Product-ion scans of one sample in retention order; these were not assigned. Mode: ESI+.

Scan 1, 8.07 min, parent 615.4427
184.070  1.5
264.263  1.2
281.266  1.3
613.332  1.7
615.443  100.0

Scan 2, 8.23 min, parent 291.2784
106.066  5.2
107.090  7.4
108.070  8.8
109.074  29.1
111.048  5.7
122.085  8.5
135.056  5.4
263.238  6.5
291.275  100.0

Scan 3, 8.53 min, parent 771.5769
146.981  9.8
184.073  100.0
185.075  6.0
599.502  6.0
723.493  9.4
724.497  4.1
760.584  17.9
761.586  7.6

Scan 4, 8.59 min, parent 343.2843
184.072  100.0
185.070  5.2
196.069  4.7
236.204  5.0
264.266  47.6
265.222  4.2
265.273  15.7
312.193  4.4

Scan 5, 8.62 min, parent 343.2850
124.998  6.4
184.031  8.9
184.073  100.0
185.083  10.1
264.197  3.8
264.265  66.2
265.266  16.0

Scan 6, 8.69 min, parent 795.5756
146.982  12.8
184.073  100.0
185.077  3.5
599.500  4.7
625.509  3.0
653.541  4.6
723.491  5.5
749.510  5.7
782.566  13.2
783.582  6.0

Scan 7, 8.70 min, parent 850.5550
146.982  100.0
164.991  15.8
184.074  36.3
577.521  34.9
578.518  19.0
599.492  47.2
600.508  20.7
723.490  59.1
724.499  30.6
725.498  9.6
782.450  11.6
782.569  92.8
783.569  37.0
784.564  8.7

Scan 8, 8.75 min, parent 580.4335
98.064  3.2
135.073  2.5
254.277  2.2
276.195  23.5
277.195  4.6
283.257  3.5
298.125  9.2
298.177  35.7
299.110  2.6
299.188  5.9
518.532  2.4
534.479  3.7
564.474  2.8
580.431  100.0

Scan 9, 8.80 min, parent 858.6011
146.982  100.0
184.070  32.9
653.532  16.6
654.562  7.8
674.540  6.0
675.463  9.5
675.527  62.5
676.527  28.4
677.529  5.9
797.503  7.6
799.539  33.4
800.482  9.2
800.539  17.0
858.599  45.3

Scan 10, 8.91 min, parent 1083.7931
263.198  3.9
313.179  50.2
314.181  6.3
553.387  100.0
554.390  37.7
555.388  11.1

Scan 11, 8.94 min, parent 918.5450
146.981  69.6
184.069  10.9
577.516  19.3
578.502  8.5
599.497  32.1
600.497  17.4
601.508  7.5
723.459  24.5
723.499  53.1
724.508  24.6
782.566  100.0
783.559  34.6
784.533  7.8
784.557  9.8

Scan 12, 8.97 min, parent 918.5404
146.982  85.3
184.072  9.5
577.524  15.7
599.501  56.6
600.492  9.2
601.506  6.7
723.492  42.2
724.494  26.7
725.509  9.6
725.570  4.6
782.363  11.3
782.563  100.0
783.578  32.4
784.556  14.2

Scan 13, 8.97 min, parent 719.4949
157.120  4.4
184.073  100.0
185.075  6.6
239.227  3.0
308.296  3.6
577.457  6.6
577.518  35.6
578.525  14.9
719.490  10.1

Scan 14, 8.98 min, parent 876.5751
146.979  100.0
184.071  21.0
603.517  23.8
604.535  19.4
625.460  14.3
625.518  49.1
626.526  27.5
627.532  13.0
749.508  59.3
750.509  28.2
808.580  99.3
809.495  12.4
809.596  64.4
810.608  18.2

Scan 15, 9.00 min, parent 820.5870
146.982  27.3
184.075  100.0
615.542  10.4
637.501  20.2
638.512  15.6
754.544  12.1
756.561  26.4
761.447  11.6
761.502  16.6
762.509  11.7
782.565  14.2
783.540  14.9
783.572  13.1
820.582  46.7

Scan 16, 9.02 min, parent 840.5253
146.981  17.7
184.073  100.0
185.076  12.0
577.515  4.7
599.493  9.9
600.502  3.9
723.485  12.6
724.495  5.8
782.451  5.2
782.563  20.4
783.572  13.8
784.569  4.1
784.594  4.3

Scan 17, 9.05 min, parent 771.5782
146.982  16.7
184.073  100.0
185.077  4.3
585.476  3.5
599.499  6.7
629.542  5.6
709.481  3.9
723.492  9.4
724.499  4.2
756.557  5.6
760.589  10.3
761.589  4.6
768.540  4.9
769.551  4.1

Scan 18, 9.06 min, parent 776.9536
146.981  35.5
184.074  100.0
185.079  12.2
577.522  8.4
595.468  8.2
597.483  16.7
599.506  15.7
600.503  5.7
719.457  8.0
721.479  21.6
723.472  15.6
768.547  5.7
774.598  4.7
776.964  8.5

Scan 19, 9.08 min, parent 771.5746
146.982  14.2
184.073  100.0
185.078  8.4
585.482  3.5
599.500  7.7
629.552  7.9
630.562  4.0
709.484  5.1
723.491  8.7
724.489  4.1
760.587  13.0
761.592  7.1
768.543  4.8
769.541  3.4

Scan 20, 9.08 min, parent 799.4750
146.980  25.8
184.073  100.0
185.076  8.5
599.497  6.8
625.521  8.0
626.523  5.1
723.501  9.5
724.491  7.5
749.509  14.0
750.527  5.8
782.561  18.2
783.568  15.8
786.601  4.7
799.478  8.1

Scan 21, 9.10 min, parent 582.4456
135.067  4.6
255.235  4.2
264.270  7.9
276.192  10.6
277.200  5.1
278.212  4.3
298.180  23.1
299.190  7.9
564.533  4.8
579.336  4.5
579.833  4.5
582.451  100.0

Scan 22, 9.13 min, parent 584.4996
227.200  2.1
255.221  4.0
264.257  2.5
266.275  2.0
276.181  3.3
298.179  8.6
299.182  3.5
519.538  2.6
534.535  2.5
582.380  2.7
582.448  18.2
584.498  100.0

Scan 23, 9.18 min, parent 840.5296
146.983  53.7
184.073  100.0
185.076  15.0
577.509  11.9
578.519  5.2
599.499  22.2
600.499  9.5
723.494  23.3
724.489  9.9
725.510  5.0
782.568  46.8
783.577  30.3
784.565  6.1
837.616  4.9

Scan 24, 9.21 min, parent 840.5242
146.980  30.4
184.012  4.9
184.074  100.0
185.075  10.5
577.532  5.3
599.501  24.0
600.499  6.4
723.490  23.1
724.498  7.9
782.571  40.1
783.569  18.8
784.594  3.7
837.200  4.5
837.638  3.4

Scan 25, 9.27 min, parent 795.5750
146.983  19.5
184.021  4.6
184.073  100.0
185.078  8.0
577.514  4.9
599.501  7.4
625.523  9.9
626.515  4.4
723.490  9.8
749.504  6.2
782.572  21.0
783.518  4.6
783.568  9.0
792.554  4.4

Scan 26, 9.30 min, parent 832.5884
146.982  100.0
184.073  88.3
239.094  12.1
299.061  10.0
355.063  17.0
627.535  11.4
649.513  37.7
650.516  27.3
651.525  35.4
652.534  13.5
773.511  22.7
774.514  12.8
775.520  23.4
832.586  24.0

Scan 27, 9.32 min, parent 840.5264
146.982  77.8
184.073  100.0
185.074  18.2
396.131  8.0
454.174  9.8
577.460  8.7
577.527  19.9
599.508  35.3
600.509  14.9
723.502  46.3
724.498  14.8
782.563  45.8
783.567  29.3
784.576  11.3

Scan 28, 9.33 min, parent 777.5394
146.982  100.0
184.073  40.7
575.512  12.5
577.516  28.3
595.467  13.2
597.488  21.1
598.497  9.3
599.503  56.2
719.460  18.0
721.477  24.6
723.406  13.7
723.494  89.2
724.503  8.0
777.533  9.5

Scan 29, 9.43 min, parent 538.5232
252.233  3.1
252.267  12.3
264.268  100.0
265.276  21.9
282.278  21.3
283.282  3.7

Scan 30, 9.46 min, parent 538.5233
252.216  8.0
252.272  6.5
256.265  8.2
264.227  14.5
264.269  100.0
265.192  4.7
265.269  20.2
282.276  16.3
287.258  4.3
407.201  4.2

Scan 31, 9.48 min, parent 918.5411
146.980  52.2
226.950  4.9
577.524  15.3
578.529  6.2
599.410  3.8
599.499  35.7
600.504  13.5
723.381  4.5
723.502  37.4
724.509  14.3
725.497  7.4
782.566  100.0
783.567  41.0
784.562  9.7

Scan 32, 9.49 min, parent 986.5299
146.982  27.1
226.952  9.3
599.504  26.8
600.513  7.0
723.502  38.5
724.508  16.8
782.344  7.0
782.438  9.1
782.575  100.0
783.571  64.7
784.539  11.1
784.580  14.9
808.573  12.7
850.563  9.8

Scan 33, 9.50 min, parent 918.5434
146.982  71.2
164.997  6.9
577.434  6.5
577.512  18.7
578.522  7.7
599.501  43.4
600.505  19.2
723.375  6.0
723.490  44.0
724.495  20.3
782.416  7.0
782.567  100.0
783.571  48.6
784.581  10.9

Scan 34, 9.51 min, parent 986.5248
146.982  33.6
184.075  6.4
578.529  5.5
599.501  20.5
600.505  8.2
723.394  7.1
723.493  22.9
724.507  19.4
782.565  100.0
783.568  66.8
784.581  16.7
808.609  5.2
809.579  6.4
850.547  6.9

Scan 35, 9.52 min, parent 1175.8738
184.076  20.0
259.170  33.3
723.489  12.0
724.438  7.0
749.490  9.2
757.551  8.6
780.543  8.2
782.565  100.0
783.574  57.2
784.586  15.9
806.587  10.0
808.578  60.9
809.586  23.0
810.612  7.9

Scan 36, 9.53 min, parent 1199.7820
184.073  3.9
723.473  2.6
723.509  3.8
724.449  4.2
749.503  4.7
782.483  3.1
782.569  12.7
783.557  3.1
808.584  11.4
809.551  5.5
809.585  6.4
810.601  3.2
858.582  2.8
1199.774  100.0

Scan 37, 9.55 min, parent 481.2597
227.222  3.8
481.262  100.0

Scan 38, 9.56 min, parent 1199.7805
146.977  24.7
184.076  18.6
599.504  17.7
723.493  18.1
724.493  12.6
749.504  17.4
756.552  11.9
782.558  100.0
783.572  42.0
784.581  25.0
808.592  64.3
809.589  31.5
832.533  12.1
1199.766  70.3

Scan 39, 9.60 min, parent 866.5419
146.980  100.0
604.500  9.8
604.547  14.9
625.464  13.8
625.519  43.6
626.493  11.1
627.526  15.0
723.470  15.3
749.507  50.9
750.500  17.0
782.544  12.7
783.571  14.3
808.580  76.5
809.592  49.1

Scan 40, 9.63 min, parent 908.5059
146.980  59.9
164.978  11.7
577.515  15.6
599.429  12.4
599.495  35.8
600.494  16.5
723.429  12.4
723.483  36.8
724.495  24.8
780.556  14.2
782.564  100.0
783.584  35.9
784.552  11.5
784.589  14.5

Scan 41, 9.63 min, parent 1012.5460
146.984  19.8
184.075  8.7
226.952  22.5
625.515  17.1
723.503  9.7
749.455  15.9
749.516  34.6
756.541  9.6
782.570  34.0
783.571  10.5
808.455  14.2
808.582  100.0
809.587  51.8
810.591  11.3

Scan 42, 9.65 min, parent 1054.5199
146.985  19.6
577.508  7.8
599.506  16.2
625.508  10.0
723.396  9.6
723.502  35.2
724.490  19.8
782.562  100.0
783.526  23.4
783.571  60.4
784.581  25.1
808.571  19.2
809.588  13.1
850.567  7.5

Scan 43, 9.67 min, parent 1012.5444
146.983  28.8
226.952  23.4
599.503  12.8
723.495  10.8
749.492  21.3
750.499  15.1
751.521  9.5
756.522  11.1
782.506  11.2
782.567  43.6
783.558  17.3
808.590  100.0
809.581  45.6
810.581  15.1

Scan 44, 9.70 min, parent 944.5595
146.982  80.5
226.952  14.1
603.530  20.3
625.522  18.4
626.526  14.7
749.457  12.4
749.518  33.3
750.521  18.5
782.576  16.2
808.427  10.9
808.585  100.0
809.472  7.1
809.590  48.3
810.594  14.1

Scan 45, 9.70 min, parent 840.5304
146.982  100.0
184.074  82.5
185.079  7.6
577.534  15.9
578.523  7.6
599.502  41.5
600.480  16.5
600.508  18.1
723.489  53.2
724.425  7.0
724.495  28.4
782.451  7.2
782.569  59.4
783.571  37.2

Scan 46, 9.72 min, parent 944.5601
146.982  53.6
226.951  28.9
603.533  16.3
604.538  8.9
625.518  51.2
626.444  8.2
626.530  11.8
749.505  42.9
750.517  27.0
782.542  10.5
782.581  10.5
808.583  100.0
809.588  53.0
810.590  14.9

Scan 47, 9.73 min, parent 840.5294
146.981  100.0
184.075  70.8
185.079  18.3
577.529  11.9
578.526  16.3
599.504  56.1
600.502  20.8
723.495  69.9
724.447  11.9
724.503  17.0
725.474  10.8
770.572  9.9
782.573  91.7
783.569  44.4

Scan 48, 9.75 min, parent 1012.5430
146.980  39.9
226.949  13.2
603.527  10.6
625.498  21.1
626.524  11.5
723.495  16.7
749.513  24.4
750.516  11.7
782.552  22.6
783.569  10.5
808.489  12.4
808.581  100.0
809.567  32.5
809.595  36.6

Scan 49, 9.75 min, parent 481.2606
228.227  4.1
289.133  4.5
479.259  6.3
481.256  100.0

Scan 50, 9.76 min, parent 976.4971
146.978  31.7
226.944  15.0
577.509  21.8
599.502  23.2
600.470  12.1
600.526  13.3
723.491  38.3
724.498  15.4
782.573  100.0
783.475  10.8
783.569  50.9
784.582  15.3
808.600  12.4
840.524  15.9

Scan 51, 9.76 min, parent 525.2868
134.999  8.6
313.069  5.7
411.342  4.8
525.281  100.0

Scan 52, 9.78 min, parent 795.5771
146.984  82.0
164.008  14.4
184.070  100.0
599.491  19.5
625.520  20.7
626.529  14.2
723.453  13.8
723.504  19.1
725.511  12.4
737.522  12.4
749.513  32.8
782.476  19.3
782.568  70.7
783.583  28.8

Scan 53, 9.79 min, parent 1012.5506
146.983  35.8
603.524  10.7
625.527  14.0
723.513  11.0
724.473  8.4
749.509  36.5
750.483  11.8
750.534  14.0
782.560  37.1
783.557  11.8
808.587  100.0
809.585  60.3
810.608  16.0
876.585  9.9

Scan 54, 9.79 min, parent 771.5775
146.980  28.1
184.074  100.0
185.078  10.8
585.488  9.6
587.502  7.9
588.502  7.0
599.501  6.0
629.566  9.5
710.487  6.9
711.496  7.3
768.535  9.3
768.575  11.3
769.549  11.5
771.578  11.5

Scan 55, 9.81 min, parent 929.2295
146.981  8.9
184.076  3.1
356.081  3.3
357.069  4.1
359.030  3.8
723.496  4.0
749.513  3.5
782.568  9.4
783.559  5.3
808.586  6.5
809.574  5.5
858.585  3.7
859.621  3.1
929.231  100.0

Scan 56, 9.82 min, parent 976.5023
146.980  26.2
226.947  14.8
599.502  24.6
600.497  10.9
723.504  32.9
724.474  13.4
724.513  13.8
749.512  15.2
780.544  12.9
782.569  100.0
783.554  41.7
808.509  10.3
808.596  31.5
809.580  13.1

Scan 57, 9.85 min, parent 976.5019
146.982  38.2
226.952  11.5
599.481  10.4
600.492  10.1
723.498  28.8
724.490  10.8
725.511  13.0
782.408  12.9
782.564  100.0
783.566  33.5
784.527  15.3
808.528  11.0
808.579  18.1
809.592  15.3

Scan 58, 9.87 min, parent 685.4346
685.437  100.0

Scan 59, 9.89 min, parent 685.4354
685.437  100.0

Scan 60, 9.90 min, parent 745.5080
124.997  5.5
146.979  17.2
184.072  100.0
186.073  3.8
200.950  4.1
347.237  4.1
675.584  3.8
685.368  11.0
685.428  48.3
686.409  20.0
686.449  23.3
687.402  7.0
687.442  6.9
743.500  3.7

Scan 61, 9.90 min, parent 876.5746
146.982  81.9
213.145  78.8
214.136  14.2
215.120  14.3
216.923  10.2
603.530  13.2
625.517  43.7
626.525  17.6
685.440  18.9
749.510  47.3
750.513  24.9
808.588  100.0
809.593  38.2
810.582  11.1

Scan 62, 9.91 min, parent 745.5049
146.979  4.6
184.072  100.0
685.433  25.3
686.333  3.5
686.439  17.4
742.541  3.5

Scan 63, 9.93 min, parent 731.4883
184.073  100.0
185.075  3.3
686.436  40.0
687.442  45.0
688.447  15.4

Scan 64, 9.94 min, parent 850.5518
146.981  100.0
164.992  6.1
185.117  6.8
577.520  21.9
578.529  9.2
599.499  54.9
600.458  10.2
600.505  22.1
723.490  57.7
724.502  27.2
782.441  11.2
782.565  87.7
783.570  46.2
784.568  14.6

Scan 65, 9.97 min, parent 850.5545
146.981  83.8
164.991  9.7
577.516  25.3
578.518  11.0
599.379  5.2
599.498  46.6
600.508  27.8
723.494  62.0
724.500  18.3
725.486  5.9
782.398  5.4
782.570  100.0
783.569  43.0
784.576  12.0

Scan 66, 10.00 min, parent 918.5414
146.981  65.3
577.519  19.3
578.522  8.3
599.497  44.4
600.504  17.8
723.357  4.5
723.489  46.8
724.485  17.4
725.496  7.5
782.558  100.0
783.431  7.3
783.572  45.1
784.554  11.2
784.583  12.4

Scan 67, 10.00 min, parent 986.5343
146.982  41.2
226.951  7.1
577.515  6.7
599.499  16.1
600.496  9.3
723.493  30.9
724.490  19.6
780.552  6.6
782.568  100.0
783.425  5.9
783.572  61.0
784.573  15.5
808.574  5.9
850.547  8.8

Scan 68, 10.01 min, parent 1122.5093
146.982  10.5
184.074  11.9
226.954  8.1
599.501  14.3
723.487  19.6
782.460  10.8
782.565  100.0
783.569  35.2
784.490  8.2
784.555  12.3
808.585  30.4
809.593  15.5
850.555  18.9
851.569  12.4

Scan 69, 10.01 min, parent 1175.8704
184.075  15.0
723.485  17.6
749.509  10.9
761.597  7.8
782.566  100.0
783.554  40.7
784.570  19.6
808.576  43.4
809.536  13.0
809.589  27.5
834.580  7.5
850.553  7.7
850.592  9.2
876.528  8.7

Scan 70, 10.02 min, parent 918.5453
146.981  68.7
577.522  14.6
578.516  8.4
599.498  43.5
600.512  17.6
723.493  48.6
724.487  19.5
725.509  9.2
782.385  5.9
782.563  100.0
783.454  5.0
783.572  54.7
784.536  7.4
784.587  9.1

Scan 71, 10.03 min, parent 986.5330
146.982  34.2
184.064  6.4
577.524  8.9
599.467  11.0
599.505  23.1
600.500  12.2
723.482  38.5
724.496  16.9
782.445  10.4
782.572  100.0
783.568  58.3
784.572  11.3
808.605  9.9
809.573  6.5

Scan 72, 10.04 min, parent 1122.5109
146.982  8.3
184.071  5.9
599.494  7.0
723.469  9.7
723.496  11.5
724.500  9.9
749.510  6.0
782.566  100.0
783.570  42.5
784.575  10.2
808.575  18.4
809.613  6.4
850.543  14.2
851.565  11.6

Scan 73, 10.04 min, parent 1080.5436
146.983  26.5
226.937  16.8
625.507  13.4
723.506  22.0
749.450  11.6
749.509  23.2
750.529  11.5
756.552  14.7
782.516  22.3
782.569  36.8
783.583  22.2
808.577  100.0
809.578  48.5
810.599  17.1

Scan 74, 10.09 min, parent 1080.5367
146.981  21.6
625.514  22.5
626.513  10.5
749.523  26.7
750.493  12.2
782.569  43.3
783.586  20.5
806.556  8.8
808.431  9.9
808.589  100.0
809.513  11.6
809.594  36.9
810.587  13.7
876.564  10.4

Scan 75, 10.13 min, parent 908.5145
146.984  100.0
226.951  32.6
577.520  20.4
578.505  11.0
599.497  36.9
600.481  9.8
723.487  41.3
724.496  12.2
782.569  81.6
783.485  13.8
783.562  30.5
784.552  15.7
784.591  12.6
808.568  15.3

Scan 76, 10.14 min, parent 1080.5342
146.983  11.4
625.521  14.4
723.496  21.4
749.471  16.5
749.515  27.1
750.517  17.0
782.565  53.8
783.581  13.4
784.565  12.0
806.576  10.8
808.434  11.7
808.575  100.0
809.506  12.9
809.595  52.1

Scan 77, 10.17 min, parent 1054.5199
146.983  18.5
226.959  6.4
599.503  9.0
600.509  6.5
723.482  19.6
724.488  7.9
780.556  7.7
782.468  9.2
782.572  100.0
783.568  43.9
784.579  16.7
808.542  6.3
808.583  11.8
850.548  9.6

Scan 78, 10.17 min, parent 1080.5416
146.982  28.1
226.944  9.4
553.448  9.0
626.521  12.1
749.430  12.1
749.514  25.4
750.485  12.7
756.503  9.5
782.563  35.2
783.573  21.1
808.581  100.0
809.582  52.5
810.603  25.6
876.569  9.6

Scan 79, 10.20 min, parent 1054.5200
146.977  17.4
226.951  8.0
356.060  6.1
577.516  7.0
599.496  11.9
600.499  6.3
723.510  22.8
724.500  12.7
782.568  100.0
783.571  62.1
784.576  17.6
808.591  17.8
809.584  11.5
850.560  10.1

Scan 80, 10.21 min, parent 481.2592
140.970  8.1
345.004  5.0
346.160  4.9
481.261  100.0

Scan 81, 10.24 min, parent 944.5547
146.982  78.6
226.947  12.8
603.537  16.9
604.539  9.9
625.514  49.9
626.527  30.6
749.515  63.4
750.505  36.9
782.558  10.3
808.454  12.2
808.584  100.0
809.501  12.0
809.592  47.3
810.593  11.0

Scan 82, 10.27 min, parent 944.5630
146.982  65.7
226.954  9.5
603.537  18.7
625.518  51.9
626.515  14.4
749.497  35.2
750.487  14.1
750.522  23.3
782.585  7.5
806.647  7.7
808.587  100.0
809.581  39.3
810.544  8.0
810.590  16.0

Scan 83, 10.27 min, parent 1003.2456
146.982  8.0
158.962  5.8
299.068  6.2
355.068  10.3
356.070  8.4
359.028  8.0
625.512  7.7
749.515  6.7
782.506  5.8
782.555  7.4
783.560  6.6
808.587  13.7
809.572  13.9
1003.248  100.0

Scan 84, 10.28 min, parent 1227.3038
146.979  8.3
299.060  10.0
355.057  8.3
357.062  9.9
373.090  16.0
723.489  16.0
782.566  27.1
783.558  13.5
808.588  25.1
809.559  7.9
809.596  9.1
1225.091  8.5
1225.301  67.5
1227.304  100.0

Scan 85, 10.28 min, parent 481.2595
158.945  5.2
255.088  5.9
466.251  4.8
481.259  100.0

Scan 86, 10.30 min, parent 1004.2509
226.955  6.0
355.075  4.6
356.067  3.3
357.073  4.6
371.103  3.4
373.089  3.5
625.519  3.5
749.510  4.6
750.504  3.8
782.578  7.5
783.579  4.8
808.590  12.7
809.595  9.6
1004.248  100.0

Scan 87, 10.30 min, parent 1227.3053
299.058  8.9
355.067  19.0
356.067  14.7
357.065  11.3
371.097  14.4
372.110  10.8
373.104  17.4
430.093  7.9
782.572  21.9
783.574  16.0
808.561  11.3
809.582  10.2
1225.304  83.3
1227.303  100.0

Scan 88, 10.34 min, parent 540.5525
135.005  8.7
200.947  10.6
256.269  6.5
269.861  4.0
270.984  9.8
311.245  4.1
355.209  4.0
481.202  4.1
482.195  5.7
482.289  4.1
537.469  4.6
538.461  5.6
538.542  12.5
540.548  100.0

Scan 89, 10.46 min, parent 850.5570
146.982  87.0
164.994  6.0
467.263  4.7
577.518  26.5
578.528  11.5
599.504  40.2
600.502  23.7
723.496  46.7
724.481  14.4
725.493  5.9
782.570  100.0
783.575  36.3
784.525  5.1
784.574  6.9

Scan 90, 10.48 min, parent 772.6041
146.982  57.0
184.045  9.3
184.075  78.9
185.080  13.3
226.952  34.1
565.462  7.8
566.520  6.8
587.511  13.0
704.616  100.0
705.625  42.5
706.589  7.9
706.625  14.8
726.613  6.7
770.568  14.9

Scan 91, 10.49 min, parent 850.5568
146.983  100.0
164.993  7.9
577.518  22.8
578.514  9.9
599.410  7.3
599.502  49.2
600.502  22.9
601.512  5.4
723.493  45.8
724.501  21.3
782.566  92.8
783.573  39.9
784.525  5.4
784.574  10.7

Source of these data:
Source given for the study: animalia
Acquired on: maXis
Preparation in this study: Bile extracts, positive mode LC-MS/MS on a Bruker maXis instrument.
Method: positive mode LC-MS/MS, maXis
Material: bile
Title: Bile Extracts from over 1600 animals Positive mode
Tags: Bile Acids, Animals, Bile Salts
